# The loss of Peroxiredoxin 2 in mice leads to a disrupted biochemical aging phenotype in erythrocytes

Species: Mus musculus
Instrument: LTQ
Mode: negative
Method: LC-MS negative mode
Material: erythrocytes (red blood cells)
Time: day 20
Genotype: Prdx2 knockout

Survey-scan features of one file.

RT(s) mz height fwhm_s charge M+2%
41 578.4 2.2e4 6 - -
41 477.7 2.1e4 3 - -
41 433.9 2.1e4 2 - -
41 624.3 2.1e4 5 - -
41 620.3 2.1e4 4 - -
41 506.7 2.1e4 5 - -
41 568.4 2.1e4 2 - -
41 457.8 2.1e4 3 - -
41 526.6 2.1e4 3 - -
41 431.7 2.0e4 4 - -
41 442.7 2.0e4 3 - -
41 498.6 2.0e4 1 - -
41 420.6 1.9e4 3 - -
41 536.4 1.9e4 4 - -
41 465.9 1.9e4 3 - -
41 502.6 1.9e4 4 - -
41 668.4 1.8e4 4 - -
41 805.7 1.8e4 5 - -
41 514.0 1.8e4 5 - -
41 567.3 1.8e4 4 - -
41 586.8 1.8e4 5 - -
41 402.7 1.8e4 2 - -
41 802.6 1.7e4 3 - -
41 520.7 1.7e4 4 - -
41 607.3 1.7e4 2 - -
41 495.9 1.7e4 5 - -
41 615.8 1.7e4 5 - -
41 387.9 1.6e4 3 - -
41 221.0 1.6e4 4 - -
41 443.8 1.6e4 5 - -
41 145.0 4.8e5 5 1 3
41 161.0 2.6e5 6 - -
41 244.8 2.1e5 4 1 12
41 228.8 1.7e5 2 - -
41 129.0 9.6e4 4 - -
41 212.9 7.3e4 3 - -
41 260.8 6.8e4 2 - -
41 388.7 5.3e4 2 - -
41 428.4 4.3e4 3 - -
41 538.7 3.5e4 3 1 -
41 550.7 3.3e4 3 - -
41 456.7 3.2e4 4 - -
41 493.8 3.1e4 2 - -
41 569.5 3.1e4 5 - -
41 504.5 3.1e4 2 1 -
41 670.5 3.0e4 3 - -
41 575.2 3.0e4 1 - -
41 478.8 2.9e4 3 - -
41 602.5 2.9e4 4 - -
41 695.4 2.8e4 2 - -
41 543.9 2.7e4 5 - -
41 519.9 2.7e4 3 - -
41 526.3 2.7e4 3 - -
41 572.1 2.7e4 5 - -
41 566.2 2.7e4 4 - -
41 473.8 2.7e4 3 - -
41 576.3 2.5e4 3 - -
41 527.6 2.5e4 3 - -
41 448.9 2.5e4 3 - -
41 657.5 2.5e4 2 - -
41 540.6 2.5e4 3 - -
41 659.8 2.5e4 3 - -
41 440.8 2.5e4 3 - -
41 676.9 2.5e4 3 - -
41 562.5 2.4e4 2 1 -
41 618.4 2.4e4 3 - -
41 444.5 2.3e4 3 - -
41 685.6 2.3e4 4 - -
41 814.4 2.3e4 3 - -
41 522.6 2.3e4 3 - -
41 696.6 2.3e4 4 - -
41 622.7 2.3e4 3 - -
41 682.2 2.2e4 2 - -
41 452.6 2.2e4 2 - -
41 521.6 2.2e4 4 - -
41 626.5 2.2e4 2 - -
41 490.6 2.2e4 4 - -
41 585.8 2.2e4 2 - -
41 442.2 2.2e4 3 - -
41 581.2 2.2e4 3 - -
41 628.6 2.1e4 3 - -
41 479.8 2.1e4 2 - -
41 652.4 2.0e4 3 - -
41 590.6 2.0e4 4 - -
41 511.7 2.0e4 2 - -
41 496.6 1.9e4 2 - -
41 776.5 1.9e4 3 - -
41 642.2 1.9e4 4 - -
41 623.8 1.9e4 2 - -
41 683.5 1.9e4 3 - -
41 570.9 1.9e4 4 - -
41 742.2 1.9e4 4 - -
41 883.2 1.9e4 3 - -
41 501.7 1.8e4 3 - -
41 638.5 1.8e4 4 - -
41 692.5 1.8e4 4 - -
41 272.9 1.8e4 3 - -
41 489.8 1.8e4 4 - -
41 739.9 1.8e4 3 - -
41 548.5 1.7e4 3 - -
41 609.2 1.7e4 6 - -
41 523.7 1.7e4 3 - -
41 499.8 1.6e4 4 - -
41 483.3 1.6e4 4 - -
42 135.1 2.6e5 3 1 -
42 173.0 4.8e4 2 - -
42 469.6 4.5e4 4 - -
42 594.5 3.7e4 4 - -
42 691.0 3.5e4 5 - -
42 662.7 2.9e4 5 - -
42 680.2 2.8e4 3 1 -
42 426.2 2.8e4 3 - -
42 675.6 2.7e4 4 - -
42 491.8 2.6e4 6 - -
42 756.6 2.5e4 3 1 -
42 637.6 2.5e4 3 - -
42 723.0 2.4e4 3 - -
42 721.2 2.4e4 3 - -
42 734.1 2.4e4 2 - -
42 617.8 2.4e4 5 - -
42 559.7 2.3e4 3 - -
42 653.2 2.3e4 4 - -
42 513.2 2.1e4 2 - -
42 600.7 2.1e4 3 - -
42 189.1 2.1e4 4 - -
42 706.8 2.0e4 3 - -
42 570.3 2.0e4 2 - -
42 810.9 2.0e4 3 - -
42 604.1 2.0e4 2 - -
42 788.4 1.9e4 4 1 -
42 735.8 1.9e4 5 - -
42 711.6 1.9e4 3 - -
42 769.3 1.9e4 3 - -
42 602.0 1.8e4 2 - -
42 359.9 1.8e4 3 - -
42 407.0 1.8e4 5 - -
42 818.0 1.8e4 3 1 -
42 518.8 1.7e4 4 - -
42 708.9 1.7e4 4 - -
42 497.7 1.7e4 3 - -
42 150.9 5.0e5 2 1 -
42 107.0 2.2e5 133 - -
42 276.0 1.1e5 2 1 -
42 179.0 6.7e4 2 - -
42 453.6 5.2e4 3 1 -
42 254.0 4.4e4 2 - -
42 353.9 3.3e4 3 - -
42 475.7 3.1e4 4 - -
42 650.6 2.8e4 5 - -
42 717.6 2.7e4 3 - -
42 124.1 2.7e4 4 - -
42 297.9 2.7e4 1 - -
42 653.7 2.7e4 4 - -
42 184.2 2.7e4 4 - -
42 313.8 2.6e4 2 - -
42 432.9 2.6e4 3 - -
42 672.7 2.6e4 4 - -
42 719.0 2.5e4 2 - -
42 122.1 2.5e4 3 - -
42 616.6 2.5e4 4 - -
42 692.0 2.5e4 3 - -
42 736.6 2.5e4 4 1 -
42 743.7 2.4e4 2 1 -
42 105.2 2.3e4 256 - -
42 752.3 2.2e4 3 1 -
42 596.7 2.2e4 5 - -
42 375.8 2.2e4 3 - -
42 658.6 2.1e4 4 - -
42 331.8 2.0e4 2 - -
42 700.7 1.9e4 4 1 -
42 674.3 1.8e4 4 - -
42 564.1 1.8e4 2 - -
42 896.7 1.7e4 3 - -
42 927.5 1.7e4 3 - -
42 495.4 1.6e4 3 - -
42 716.6 1.6e4 3 - -
42 704.9 1.6e4 2 - -
43 186.1 1.0e6 3 1 3
43 232.1 3.9e5 3 1 -
43 185.3 2.5e5 3 - -
43 270.0 1.7e5 3 1 10
43 373.1 9.9e4 2 1 25
43 285.9 9.7e4 4 1 14
43 231.1 7.7e4 3 - -
43 269.1 6.4e4 3 - -
43 411.1 5.9e4 3 - -
43 222.1 5.1e4 3 - -
43 369.8 4.6e4 4 1 -
43 395.1 4.5e4 3 - -
43 308.0 4.1e4 4 - -
43 291.9 3.8e4 3 - -
43 285.1 3.5e4 4 - -
43 409.8 3.2e4 3 - -
43 224.1 3.2e4 3 - -
43 229.9 3.1e4 3 - -
43 252.0 2.9e4 3 1 -
43 694.5 2.6e4 2 - -
43 516.6 2.6e4 6 - -
43 183.2 2.5e4 3 - -
43 494.8 2.5e4 4 - -
